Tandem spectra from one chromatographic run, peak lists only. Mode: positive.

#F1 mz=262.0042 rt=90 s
mz:74.979 ab:13; mz:98.974 ab:100; mz:101.019 ab:10; mz:102.968 ab:14; mz:116.982 ab:10; mz:125.955 ab:13; mz:141.007 ab:11; mz:142.950 ab:10; mz:146.915 ab:10; mz:146.999 ab:10; mz:147.090 ab:13; mz:158.994 ab:29; mz:160.020 ab:12; mz:161.000 ab:13; mz:163.000 ab:12; mz:171.971 ab:11; mz:173.110 ab:11; mz:175.096 ab:13; mz:177.006 ab:14; mz:182.970 ab:22; mz:183.006 ab:11; mz:185.051 ab:12; mz:187.061 ab:12; mz:195.024 ab:12; mz:200.982 ab:11; mz:203.067 ab:11; mz:206.976 ab:13; mz:215.096 ab:14

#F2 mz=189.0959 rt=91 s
mz:66.988 ab:7; mz:104.058 ab:9; mz:104.991 ab:12; mz:107.092 ab:8; mz:111.036 ab:7; mz:119.057 ab:11; mz:120.062 ab:7; mz:123.001 ab:8; mz:123.037 ab:10; mz:126.957 ab:8; mz:128.066 ab:8; mz:129.042 ab:9; mz:131.061 ab:22; mz:132.069 ab:23; mz:132.957 ab:8; mz:133.067 ab:19; mz:145.076 ab:24; mz:146.080 ab:11; mz:148.995 ab:7; mz:150.079 ab:9; mz:151.051 ab:8; mz:158.078 ab:13; mz:159.091 ab:100; mz:159.136 ab:10; mz:160.098 ab:7; mz:167.978 ab:7; mz:171.093 ab:12; mz:187.115 ab:7

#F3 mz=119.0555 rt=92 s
mz:92.054 ab:100; mz:93.052 ab:46; mz:116.101 ab:45

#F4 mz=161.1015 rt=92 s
mz:51.912 ab:10; mz:83.039 ab:10; mz:92.046 ab:17; mz:97.988 ab:9; mz:98.975 ab:11; mz:101.117 ab:11; mz:103.004 ab:5; mz:112.846 ab:12; mz:117.074 ab:5; mz:119.061 ab:9; mz:120.066 ab:8; mz:127.011 ab:12; mz:131.059 ab:35; mz:132.069 ab:100; mz:132.843 ab:5; mz:133.075 ab:25; mz:134.069 ab:8; mz:143.064 ab:9; mz:145.077 ab:51; mz:146.017 ab:9; mz:146.083 ab:18; mz:146.113 ab:11; mz:147.086 ab:11

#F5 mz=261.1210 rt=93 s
mz:52.968 ab:14; mz:98.974 ab:100; mz:99.979 ab:19; mz:113.972 ab:15; mz:116.960 ab:15; mz:116.986 ab:36; mz:119.056 ab:22; mz:121.099 ab:14; mz:129.024 ab:12; mz:131.971 ab:12; mz:132.962 ab:12; mz:133.074 ab:13; mz:134.962 ab:12; mz:139.007 ab:14; mz:145.009 ab:12; mz:154.929 ab:12; mz:158.997 ab:28; mz:160.043 ab:18; mz:161.000 ab:14; mz:169.013 ab:14; mz:169.091 ab:13; mz:182.983 ab:17; mz:195.000 ab:14; mz:195.023 ab:12; mz:198.110 ab:13; mz:201.074 ab:12; mz:206.959 ab:13; mz:216.964 ab:14

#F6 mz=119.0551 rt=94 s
mz:63.020 ab:48; mz:92.049 ab:100; mz:99.031 ab:61

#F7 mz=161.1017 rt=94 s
mz:46.017 ab:14; mz:88.058 ab:10; mz:92.040 ab:11; mz:93.923 ab:14; mz:98.973 ab:10; mz:102.978 ab:11; mz:104.051 ab:26; mz:105.067 ab:11; mz:116.992 ab:10; mz:117.153 ab:12; mz:119.059 ab:26; mz:123.066 ab:12; mz:131.060 ab:56; mz:132.069 ab:100; mz:133.070 ab:27; mz:137.028 ab:10; mz:139.056 ab:13; mz:142.029 ab:12; mz:145.048 ab:11; mz:145.077 ab:80; mz:145.103 ab:10; mz:146.027 ab:11; mz:146.080 ab:35; mz:146.101 ab:11; mz:147.079 ab:14; mz:151.056 ab:12; mz:155.044 ab:11; mz:159.086 ab:9

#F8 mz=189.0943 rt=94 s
mz:96.999 ab:12; mz:100.011 ab:10; mz:102.034 ab:10; mz:106.068 ab:9; mz:111.089 ab:10; mz:114.948 ab:11; mz:116.934 ab:10; mz:119.062 ab:9; mz:123.002 ab:8; mz:126.044 ab:12; mz:130.063 ab:11; mz:130.963 ab:21; mz:131.061 ab:16; mz:131.973 ab:13; mz:132.066 ab:24; mz:133.066 ab:24; mz:143.059 ab:17; mz:145.069 ab:10; mz:146.084 ab:9; mz:147.059 ab:14; mz:155.976 ab:13; mz:156.069 ab:12; mz:159.091 ab:100; mz:160.098 ab:10; mz:164.035 ab:10; mz:169.031 ab:9; mz:171.093 ab:25; mz:173.084 ab:10

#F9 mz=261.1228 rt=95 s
mz:71.072 ab:7; mz:92.070 ab:8; mz:96.983 ab:7; mz:98.974 ab:100; mz:99.981 ab:8; mz:116.982 ab:12; mz:119.005 ab:8; mz:119.055 ab:9; mz:134.999 ab:7; mz:135.969 ab:7; mz:138.965 ab:8; mz:140.011 ab:8; mz:141.073 ab:7; mz:150.982 ab:7; mz:154.942 ab:9; mz:156.986 ab:8; mz:157.977 ab:13; mz:158.923 ab:7; mz:158.993 ab:17; mz:159.063 ab:8; mz:162.044 ab:7; mz:172.007 ab:7; mz:175.122 ab:9; mz:177.011 ab:11; mz:182.990 ab:7; mz:198.992 ab:7; mz:216.127 ab:7; mz:259.102 ab:8

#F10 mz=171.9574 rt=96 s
mz:63.901 ab:11; mz:92.055 ab:13; mz:97.063 ab:11; mz:100.973 ab:10; mz:107.049 ab:11; mz:113.883 ab:12; mz:115.079 ab:10; mz:115.100 ab:11; mz:118.057 ab:11; mz:118.981 ab:9; mz:119.061 ab:21; mz:121.025 ab:11; mz:130.970 ab:11; mz:130.995 ab:14; mz:131.060 ab:48; mz:131.884 ab:10; mz:132.068 ab:100; mz:132.962 ab:10; mz:133.077 ab:9; mz:135.013 ab:17; mz:141.021 ab:10; mz:145.068 ab:19; mz:145.076 ab:9; mz:147.919 ab:13; mz:158.090 ab:12; mz:159.088 ab:13; mz:164.012 ab:9; mz:165.007 ab:13

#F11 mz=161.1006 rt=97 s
mz:52.080 ab:24; mz:66.910 ab:10; mz:68.929 ab:14; mz:77.047 ab:10; mz:98.959 ab:10; mz:100.019 ab:12; mz:100.971 ab:16; mz:102.998 ab:28; mz:104.046 ab:15; mz:104.993 ab:14; mz:107.961 ab:9; mz:112.991 ab:18; mz:119.062 ab:27; mz:119.914 ab:6; mz:131.060 ab:40; mz:131.088 ab:22; mz:132.068 ab:100; mz:133.073 ab:25; mz:134.072 ab:12; mz:139.070 ab:11; mz:145.076 ab:86; mz:146.089 ab:23; mz:147.088 ab:12; mz:153.027 ab:14; mz:159.086 ab:11

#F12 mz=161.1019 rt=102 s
mz:72.986 ab:8; mz:87.933 ab:9; mz:98.974 ab:19; mz:100.877 ab:9; mz:103.048 ab:8; mz:104.993 ab:10; mz:116.028 ab:11; mz:118.973 ab:11; mz:119.058 ab:21; mz:120.057 ab:8; mz:121.010 ab:10; mz:124.045 ab:8; mz:127.004 ab:8; mz:128.077 ab:10; mz:131.061 ab:84; mz:131.856 ab:11; mz:132.068 ab:100; mz:132.097 ab:13; mz:133.071 ab:26; mz:134.076 ab:9; mz:139.005 ab:8; mz:139.035 ab:9; mz:142.022 ab:8; mz:144.973 ab:10; mz:145.078 ab:40; mz:146.079 ab:28; mz:153.017 ab:8; mz:154.902 ab:11

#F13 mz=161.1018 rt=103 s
mz:92.883 ab:7; mz:98.974 ab:14; mz:105.006 ab:6; mz:108.058 ab:9; mz:112.955 ab:5; mz:117.039 ab:6; mz:118.047 ab:6; mz:119.058 ab:23; mz:120.996 ab:7; mz:122.007 ab:7; mz:123.006 ab:6; mz:123.079 ab:7; mz:131.061 ab:52; mz:131.113 ab:6; mz:132.068 ab:100; mz:133.068 ab:11; mz:134.081 ab:5; mz:134.996 ab:7; mz:135.941 ab:6; mz:137.028 ab:7; mz:143.059 ab:6; mz:145.076 ab:57; mz:146.082 ab:51; mz:151.004 ab:7; mz:153.023 ab:6; mz:154.907 ab:7

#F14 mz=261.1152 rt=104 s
mz:98.976 ab:100; mz:99.985 ab:14; mz:108.068 ab:12; mz:109.067 ab:15; mz:116.985 ab:34; mz:119.092 ab:16; mz:132.957 ab:11; mz:135.049 ab:12; mz:136.923 ab:11; mz:136.991 ab:14; mz:137.030 ab:12; mz:145.077 ab:11; mz:147.093 ab:11; mz:157.078 ab:23; mz:158.999 ab:36; mz:160.035 ab:12; mz:163.028 ab:11; mz:170.150 ab:14; mz:173.067 ab:23; mz:177.003 ab:11; mz:177.970 ab:11; mz:187.107 ab:11; mz:189.107 ab:13; mz:189.991 ab:12; mz:200.981 ab:11; mz:201.071 ab:11; mz:204.054 ab:12; mz:241.033 ab:11

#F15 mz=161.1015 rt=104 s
mz:85.896 ab:7; mz:98.973 ab:13; mz:102.990 ab:7; mz:104.030 ab:7; mz:104.051 ab:11; mz:108.072 ab:11; mz:108.992 ab:6; mz:111.047 ab:7; mz:111.078 ab:8; mz:117.054 ab:7; mz:118.979 ab:6; mz:119.063 ab:16; mz:125.059 ab:7; mz:127.015 ab:6; mz:131.061 ab:33; mz:132.069 ab:100; mz:132.955 ab:7; mz:133.070 ab:17; mz:139.073 ab:7; mz:145.079 ab:53; mz:146.085 ab:14; mz:147.977 ab:7; mz:148.101 ab:8; mz:153.024 ab:9; mz:159.091 ab:7

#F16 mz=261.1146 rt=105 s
mz:62.987 ab:11; mz:98.974 ab:100; mz:100.955 ab:9; mz:102.986 ab:8; mz:119.061 ab:11; mz:124.089 ab:10; mz:132.966 ab:8; mz:136.924 ab:19; mz:145.019 ab:13; mz:147.096 ab:9; mz:157.008 ab:10; mz:158.029 ab:8; mz:158.997 ab:21; mz:163.076 ab:8; mz:169.018 ab:9; mz:169.080 ab:11; mz:173.074 ab:9; mz:176.024 ab:9; mz:177.003 ab:19; mz:195.015 ab:9; mz:201.119 ab:11; mz:203.078 ab:8; mz:217.130 ab:9; mz:231.155 ab:10; mz:233.106 ab:9; mz:241.157 ab:8; mz:243.113 ab:25; mz:243.168 ab:8

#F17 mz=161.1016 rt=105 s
mz:68.965 ab:5; mz:72.051 ab:5; mz:91.053 ab:5; mz:92.058 ab:5; mz:93.061 ab:5; mz:97.067 ab:11; mz:98.065 ab:5; mz:102.037 ab:5; mz:102.104 ab:4; mz:102.955 ab:5; mz:104.055 ab:6; mz:107.070 ab:5; mz:114.981 ab:6; mz:118.072 ab:4; mz:119.060 ab:19; mz:123.081 ab:6; mz:131.061 ab:43; mz:132.069 ab:100; mz:133.073 ab:10; mz:134.069 ab:6; mz:138.031 ab:4; mz:143.060 ab:5; mz:144.947 ab:5; mz:145.076 ab:15; mz:146.085 ab:24; mz:147.982 ab:10; mz:154.907 ab:5; mz:155.042 ab:5

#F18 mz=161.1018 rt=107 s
mz:109.067 ab:3; mz:119.062 ab:6; mz:121.080 ab:4; mz:122.132 ab:3; mz:125.057 ab:5; mz:131.060 ab:38; mz:132.068 ab:100; mz:133.072 ab:12; mz:145.079 ab:9; mz:146.087 ab:5

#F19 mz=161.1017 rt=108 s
mz:92.044 ab:3; mz:97.998 ab:3; mz:102.966 ab:4; mz:104.048 ab:8; mz:117.018 ab:3; mz:118.048 ab:5; mz:119.060 ab:6; mz:121.009 ab:3; mz:121.077 ab:3; mz:125.059 ab:8; mz:130.025 ab:3; mz:131.062 ab:31; mz:131.930 ab:3; mz:132.069 ab:100; mz:133.072 ab:9; mz:143.159 ab:4; mz:145.075 ab:23; mz:146.083 ab:11; mz:150.972 ab:3

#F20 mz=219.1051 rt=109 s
mz:98.974 ab:7; mz:131.061 ab:33; mz:132.067 ab:45; mz:133.072 ab:10; mz:134.067 ab:3; mz:145.076 ab:16; mz:146.080 ab:6; mz:157.076 ab:6; mz:158.083 ab:8; mz:159.090 ab:8; mz:173.108 ab:100; mz:174.110 ab:20; mz:201.104 ab:49; mz:202.110 ab:8

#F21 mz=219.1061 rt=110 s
mz:98.972 ab:6; mz:131.061 ab:28; mz:132.068 ab:44; mz:133.072 ab:7; mz:145.076 ab:15; mz:157.076 ab:5; mz:158.083 ab:9; mz:159.093 ab:7; mz:173.108 ab:100; mz:174.110 ab:9; mz:201.104 ab:54; mz:202.105 ab:8

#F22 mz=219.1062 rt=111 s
mz:98.974 ab:3; mz:119.060 ab:3; mz:131.061 ab:39; mz:132.068 ab:43; mz:133.071 ab:7; mz:145.076 ab:17; mz:157.078 ab:3; mz:158.084 ab:12; mz:159.093 ab:11; mz:173.109 ab:100; mz:174.112 ab:9; mz:201.104 ab:49; mz:202.108 ab:6

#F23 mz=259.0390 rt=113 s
mz:78.018 ab:12; mz:93.069 ab:10; mz:98.974 ab:100; mz:110.124 ab:10; mz:110.952 ab:12; mz:116.989 ab:13; mz:119.049 ab:10; mz:125.024 ab:11; mz:132.960 ab:17; mz:144.954 ab:10; mz:147.093 ab:10; mz:149.087 ab:12; mz:155.977 ab:19; mz:156.052 ab:13; mz:156.981 ab:10; mz:158.997 ab:16; mz:159.021 ab:12; mz:177.003 ab:19; mz:177.952 ab:10; mz:180.989 ab:10; mz:182.966 ab:11; mz:192.974 ab:13; mz:195.087 ab:10; mz:195.121 ab:10; mz:200.984 ab:11; mz:201.085 ab:13; mz:213.068 ab:11; mz:220.107 ab:10

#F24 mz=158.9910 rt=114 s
mz:98.973 ab:23; mz:99.979 ab:10; mz:106.013 ab:9; mz:109.150 ab:11; mz:116.972 ab:9; mz:116.986 ab:10; mz:118.050 ab:4; mz:119.064 ab:17; mz:124.961 ab:8; mz:128.970 ab:8; mz:131.062 ab:29; mz:132.067 ab:100; mz:133.075 ab:9; mz:133.095 ab:7; mz:134.906 ab:7; mz:135.047 ab:4; mz:145.075 ab:18; mz:146.084 ab:18; mz:146.125 ab:8

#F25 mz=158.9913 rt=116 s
mz:55.983 ab:10; mz:62.024 ab:6; mz:90.919 ab:6; mz:98.981 ab:9; mz:105.058 ab:6; mz:116.990 ab:7; mz:119.058 ab:8; mz:131.060 ab:18; mz:132.067 ab:100; mz:133.072 ab:16; mz:140.962 ab:6; mz:145.075 ab:22; mz:146.084 ab:7; mz:146.127 ab:9; mz:147.001 ab:5; mz:151.007 ab:7

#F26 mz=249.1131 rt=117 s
mz:119.065 ab:16; mz:129.042 ab:12; mz:129.072 ab:18; mz:132.902 ab:13; mz:132.962 ab:16; mz:143.048 ab:13; mz:144.070 ab:13; mz:145.040 ab:13; mz:145.073 ab:13; mz:146.058 ab:14; mz:149.916 ab:14; mz:150.975 ab:12; mz:154.072 ab:16; mz:156.070 ab:14; mz:157.083 ab:13; mz:158.945 ab:12; mz:169.075 ab:30; mz:170.086 ab:54; mz:172.057 ab:13; mz:172.090 ab:13; mz:185.108 ab:100; mz:186.124 ab:50; mz:196.111 ab:17; mz:212.987 ab:15; mz:213.099 ab:48; mz:214.109 ab:18; mz:219.057 ab:13; mz:231.112 ab:37

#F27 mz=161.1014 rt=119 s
mz:77.903 ab:10; mz:79.983 ab:4; mz:86.979 ab:7; mz:98.967 ab:9; mz:104.047 ab:15; mz:109.029 ab:10; mz:116.002 ab:5; mz:118.048 ab:8; mz:119.061 ab:13; mz:125.053 ab:5; mz:126.064 ab:6; mz:126.889 ab:5; mz:131.059 ab:39; mz:132.070 ab:100; mz:132.996 ab:6; mz:133.073 ab:6; mz:134.175 ab:6; mz:141.012 ab:5; mz:144.902 ab:5; mz:145.077 ab:34; mz:146.088 ab:22; mz:147.093 ab:7; mz:150.926 ab:4; mz:155.038 ab:7

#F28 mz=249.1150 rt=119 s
mz:68.979 ab:7; mz:102.971 ab:7; mz:104.995 ab:7; mz:109.067 ab:7; mz:114.015 ab:7; mz:119.060 ab:19; mz:122.000 ab:9; mz:130.924 ab:7; mz:132.955 ab:8; mz:136.935 ab:8; mz:142.950 ab:10; mz:153.032 ab:7; mz:155.120 ab:8; mz:158.087 ab:7; mz:166.949 ab:7; mz:167.928 ab:7; mz:169.078 ab:12; mz:170.085 ab:38; mz:171.097 ab:10; mz:172.093 ab:8; mz:183.097 ab:10; mz:185.109 ab:100; mz:186.110 ab:15; mz:186.938 ab:7; mz:212.990 ab:7; mz:213.105 ab:30; mz:231.115 ab:29; mz:245.066 ab:7

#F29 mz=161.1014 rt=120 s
mz:96.997 ab:9; mz:98.977 ab:9; mz:101.017 ab:12; mz:103.002 ab:11; mz:104.045 ab:21; mz:117.992 ab:11; mz:119.007 ab:10; mz:119.059 ab:30; mz:120.061 ab:10; mz:120.088 ab:9; mz:121.007 ab:10; mz:125.068 ab:11; mz:126.972 ab:10; mz:129.013 ab:10; mz:130.020 ab:10; mz:131.060 ab:46; mz:132.028 ab:10; mz:132.069 ab:100; mz:132.117 ab:10; mz:133.074 ab:16; mz:136.986 ab:9; mz:137.900 ab:8; mz:139.977 ab:10; mz:145.076 ab:65; mz:146.082 ab:24; mz:148.105 ab:13; mz:152.992 ab:12; mz:159.093 ab:10

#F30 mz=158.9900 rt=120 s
mz:66.998 ab:13; mz:69.018 ab:7; mz:97.063 ab:8; mz:97.900 ab:15; mz:98.975 ab:17; mz:99.947 ab:15; mz:103.056 ab:17; mz:104.050 ab:13; mz:111.889 ab:12; mz:112.069 ab:13; mz:116.927 ab:7; mz:117.056 ab:10; mz:117.071 ab:13; mz:119.042 ab:14; mz:126.963 ab:13; mz:130.045 ab:14; mz:130.065 ab:11; mz:130.097 ab:8; mz:131.060 ab:44; mz:131.973 ab:16; mz:132.066 ab:100; mz:133.078 ab:13; mz:133.106 ab:12; mz:145.074 ab:50; mz:146.085 ab:50; mz:147.982 ab:13; mz:152.963 ab:7; mz:153.035 ab:11

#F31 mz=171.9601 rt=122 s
mz:45.933 ab:10; mz:96.992 ab:8; mz:100.989 ab:9; mz:104.049 ab:8; mz:109.063 ab:9; mz:111.960 ab:7; mz:112.128 ab:9; mz:114.947 ab:8; mz:119.061 ab:10; mz:120.885 ab:8; mz:126.959 ab:7; mz:128.970 ab:10; mz:130.002 ab:12; mz:130.034 ab:10; mz:131.038 ab:11; mz:131.062 ab:31; mz:132.068 ab:100; mz:133.075 ab:8; mz:140.102 ab:7; mz:140.967 ab:8; mz:145.077 ab:9; mz:146.089 ab:8; mz:146.111 ab:10; mz:150.026 ab:8; mz:154.084 ab:8; mz:158.080 ab:8; mz:161.005 ab:9; mz:169.016 ab:10

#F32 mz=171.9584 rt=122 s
mz:62.942 ab:12; mz:68.927 ab:12; mz:99.024 ab:11; mz:105.865 ab:12; mz:109.098 ab:9; mz:111.049 ab:10; mz:111.998 ab:7; mz:119.062 ab:25; mz:131.058 ab:62; mz:132.039 ab:10; mz:132.070 ab:100; mz:132.966 ab:12; mz:138.064 ab:13; mz:141.024 ab:8; mz:142.952 ab:9; mz:145.072 ab:58; mz:146.086 ab:9; mz:157.068 ab:10; mz:158.077 ab:12; mz:159.078 ab:9; mz:161.099 ab:7; mz:167.059 ab:8; mz:169.018 ab:7; mz:170.059 ab:13; mz:170.158 ab:9

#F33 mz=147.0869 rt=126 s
mz:119.061 ab:11; mz:131.061 ab:43; mz:132.069 ab:100; mz:133.071 ab:8

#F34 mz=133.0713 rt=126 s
mz:56.084 ab:15; mz:68.008 ab:9; mz:72.984 ab:15; mz:92.047 ab:100; mz:93.055 ab:54; mz:104.050 ab:21; mz:106.062 ab:16; mz:111.059 ab:15; mz:118.054 ab:28; mz:124.147 ab:20; mz:126.966 ab:12; mz:131.064 ab:21

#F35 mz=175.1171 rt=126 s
mz:50.075 ab:3; mz:98.972 ab:4; mz:119.059 ab:8; mz:131.060 ab:32; mz:132.068 ab:100; mz:133.070 ab:17; mz:145.077 ab:14; mz:146.082 ab:6; mz:159.097 ab:3

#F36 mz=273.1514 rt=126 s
mz:99.082 ab:23; mz:114.950 ab:46; mz:131.945 ab:31; mz:132.070 ab:28; mz:132.958 ab:57; mz:133.047 ab:26; mz:133.077 ab:100; mz:136.034 ab:29; mz:136.926 ab:26; mz:141.963 ab:24; mz:142.956 ab:38; mz:145.076 ab:25; mz:146.081 ab:24; mz:148.042 ab:24; mz:149.963 ab:24; mz:150.968 ab:69; mz:158.940 ab:65; mz:162.077 ab:25; mz:167.978 ab:26; mz:173.133 ab:27; mz:173.965 ab:86; mz:180.973 ab:24; mz:181.085 ab:31; mz:191.980 ab:81; mz:198.076 ab:24; mz:227.190 ab:26; mz:253.110 ab:26; mz:255.155 ab:47

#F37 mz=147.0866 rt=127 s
mz:119.061 ab:10; mz:131.061 ab:52; mz:132.069 ab:100; mz:133.073 ab:8

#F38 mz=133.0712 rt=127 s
mz:49.933 ab:37; mz:57.067 ab:28; mz:63.945 ab:26; mz:78.944 ab:38; mz:92.049 ab:100; mz:93.050 ab:51; mz:95.013 ab:20; mz:98.979 ab:30; mz:108.064 ab:15; mz:112.960 ab:27; mz:117.050 ab:22; mz:118.051 ab:22; mz:131.058 ab:53

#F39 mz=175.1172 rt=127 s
mz:98.974 ab:4; mz:119.059 ab:7; mz:131.060 ab:30; mz:132.068 ab:100; mz:133.073 ab:10; mz:145.076 ab:20; mz:146.082 ab:7; mz:147.088 ab:7; mz:159.091 ab:5; mz:173.114 ab:4

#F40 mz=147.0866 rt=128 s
mz:104.047 ab:4; mz:119.060 ab:8; mz:131.060 ab:49; mz:132.069 ab:100; mz:133.071 ab:9

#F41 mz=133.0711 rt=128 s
mz:52.985 ab:16; mz:86.875 ab:20; mz:91.914 ab:16; mz:92.047 ab:100; mz:93.054 ab:15; mz:118.054 ab:30; mz:119.051 ab:19; mz:120.846 ab:16; mz:131.062 ab:64

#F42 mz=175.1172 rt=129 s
mz:98.973 ab:4; mz:119.062 ab:5; mz:131.061 ab:22; mz:132.069 ab:100; mz:133.072 ab:12; mz:145.076 ab:10; mz:146.083 ab:7

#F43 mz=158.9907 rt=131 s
mz:46.047 ab:12; mz:63.042 ab:9; mz:93.031 ab:13; mz:98.973 ab:18; mz:104.048 ab:11; mz:118.059 ab:10; mz:119.063 ab:24; mz:131.062 ab:51; mz:132.069 ab:100; mz:133.069 ab:11; mz:144.039 ab:9; mz:145.080 ab:46; mz:146.084 ab:19; mz:146.997 ab:7

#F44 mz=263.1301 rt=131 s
mz:98.047 ab:13; mz:98.983 ab:26; mz:110.969 ab:13; mz:132.952 ab:13; mz:133.070 ab:14; mz:133.908 ab:14; mz:139.117 ab:13; mz:145.016 ab:28; mz:145.074 ab:45; mz:146.082 ab:33; mz:146.997 ab:13; mz:147.091 ab:25; mz:149.984 ab:14; mz:159.092 ab:17; mz:160.979 ab:21; mz:163.019 ab:16; mz:173.055 ab:14; mz:179.854 ab:15; mz:184.065 ab:16; mz:185.046 ab:15; mz:189.065 ab:13; mz:205.038 ab:24; mz:217.134 ab:100; mz:222.993 ab:16; mz:243.078 ab:15; mz:245.063 ab:13; mz:245.129 ab:20; mz:250.177 ab:14

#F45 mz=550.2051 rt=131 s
mz:57.065 ab:13; mz:96.045 ab:10; mz:109.025 ab:13; mz:126.055 ab:26; mz:138.058 ab:100; mz:139.056 ab:15; mz:140.062 ab:10; mz:144.069 ab:12; mz:146.072 ab:13; mz:162.080 ab:22; mz:163.195 ab:10; mz:168.069 ab:22; mz:175.127 ab:11; mz:186.077 ab:24; mz:187.078 ab:13; mz:202.990 ab:13; mz:204.083 ab:27; mz:205.088 ab:13; mz:251.900 ab:12; mz:268.902 ab:13; mz:285.007 ab:13; mz:302.915 ab:11; mz:329.112 ab:11; mz:341.863 ab:12; mz:364.792 ab:10; mz:461.048 ab:12; mz:493.447 ab:13; mz:541.054 ab:12

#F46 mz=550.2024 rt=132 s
mz:55.923 ab:18; mz:97.028 ab:16; mz:126.058 ab:87; mz:138.057 ab:100; mz:139.056 ab:15; mz:140.064 ab:19; mz:144.066 ab:31; mz:149.017 ab:15; mz:162.990 ab:16; mz:168.061 ab:27; mz:169.078 ab:16; mz:184.076 ab:14; mz:186.078 ab:31; mz:204.086 ab:74; mz:239.880 ab:15; mz:287.005 ab:17; mz:313.050 ab:16; mz:338.917 ab:16; mz:343.026 ab:15; mz:346.941 ab:16; mz:348.904 ab:18; mz:359.091 ab:15; mz:425.025 ab:20; mz:455.174 ab:16; mz:463.862 ab:16; mz:468.572 ab:19; mz:525.049 ab:20; mz:543.773 ab:16

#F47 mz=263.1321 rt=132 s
mz:98.975 ab:11; mz:124.986 ab:10; mz:131.059 ab:11; mz:132.955 ab:10; mz:133.075 ab:13; mz:139.012 ab:10; mz:145.012 ab:12; mz:145.082 ab:17; mz:145.986 ab:10; mz:146.085 ab:17; mz:149.063 ab:12; mz:158.097 ab:13; mz:159.096 ab:21; mz:160.096 ab:11; mz:163.021 ab:12; mz:172.095 ab:11; mz:177.104 ab:12; mz:184.989 ab:12; mz:199.148 ab:13; mz:201.063 ab:13; mz:205.036 ab:11; mz:208.970 ab:13; mz:213.978 ab:10; mz:217.135 ab:100; mz:218.148 ab:16; mz:225.109 ab:12; mz:237.953 ab:13; mz:263.134 ab:17

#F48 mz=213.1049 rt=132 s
mz:58.994 ab:15; mz:92.091 ab:13; mz:98.973 ab:14; mz:102.998 ab:13; mz:107.081 ab:13; mz:111.077 ab:17; mz:114.949 ab:42; mz:123.078 ab:20; mz:130.963 ab:30; mz:131.011 ab:13; mz:132.959 ab:100; mz:133.975 ab:13; mz:135.080 ab:17; mz:139.070 ab:13; mz:142.955 ab:66; mz:146.044 ab:13; mz:149.969 ab:24; mz:150.967 ab:38; mz:154.099 ab:15; mz:155.073 ab:13; mz:172.015 ab:13; mz:173.965 ab:14; mz:177.095 ab:17; mz:184.095 ab:15; mz:184.946 ab:13; mz:185.103 ab:13; mz:209.977 ab:24; mz:211.115 ab:13

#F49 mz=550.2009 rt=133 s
mz:125.102 ab:15; mz:126.054 ab:12; mz:137.096 ab:11; mz:137.987 ab:17; mz:138.054 ab:100; mz:139.049 ab:18; mz:164.925 ab:13; mz:168.067 ab:27; mz:177.070 ab:11; mz:186.072 ab:24; mz:191.056 ab:15; mz:195.035 ab:12; mz:204.091 ab:21; mz:205.097 ab:12; mz:222.934 ab:11; mz:277.018 ab:12; mz:305.941 ab:17; mz:341.037 ab:13; mz:341.088 ab:12; mz:354.034 ab:14; mz:374.935 ab:12; mz:403.958 ab:13; mz:434.031 ab:17; mz:447.006 ab:15; mz:447.932 ab:13; mz:449.014 ab:12; mz:450.862 ab:12; mz:509.820 ab:12

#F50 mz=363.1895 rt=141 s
mz:97.063 ab:12; mz:123.086 ab:13; mz:131.061 ab:13; mz:132.076 ab:11; mz:147.095 ab:22; mz:156.006 ab:14; mz:184.108 ab:23; mz:185.104 ab:11; mz:191.075 ab:13; mz:198.113 ab:11; mz:205.927 ab:12; mz:206.107 ab:11; mz:207.964 ab:11; mz:211.033 ab:12; mz:211.070 ab:14; mz:213.142 ab:26; mz:223.022 ab:11; mz:223.076 ab:12; mz:229.034 ab:12; mz:244.062 ab:12; mz:245.051 ab:12; mz:255.150 ab:46; mz:256.157 ab:16; mz:257.144 ab:12; mz:273.161 ab:100; mz:273.257 ab:11; mz:274.157 ab:12; mz:323.966 ab:13

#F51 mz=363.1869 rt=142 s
mz:114.949 ab:9; mz:123.076 ab:8; mz:126.078 ab:10; mz:132.068 ab:10; mz:133.961 ab:9; mz:145.077 ab:12; mz:147.092 ab:10; mz:149.070 ab:10; mz:164.996 ab:9; mz:171.093 ab:8; mz:181.059 ab:9; mz:185.103 ab:17; mz:205.939 ab:8; mz:207.102 ab:9; mz:223.956 ab:8; mz:225.058 ab:8; mz:237.137 ab:13; mz:243.016 ab:9; mz:255.066 ab:8; mz:255.150 ab:100; mz:256.150 ab:21; mz:260.041 ab:9; mz:262.955 ab:10; mz:273.162 ab:83; mz:273.908 ab:9; mz:274.163 ab:11; mz:291.174 ab:15; mz:344.158 ab:11

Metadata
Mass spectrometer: impact
Preparation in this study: Sea surface water extracted on C18 or carbon solid phase; aerosol collected as sea spray; injections of 5-20 uL; reversed-phase LC on Bruker maXis Impact QTOF.
Method: injection 10 uL
Extract: aerosol headspace collection
Material: sea spray aerosol
Dataset: CAICE CARB C18 Aerosol Headspace Samples Maxis Impact LCMS Runs
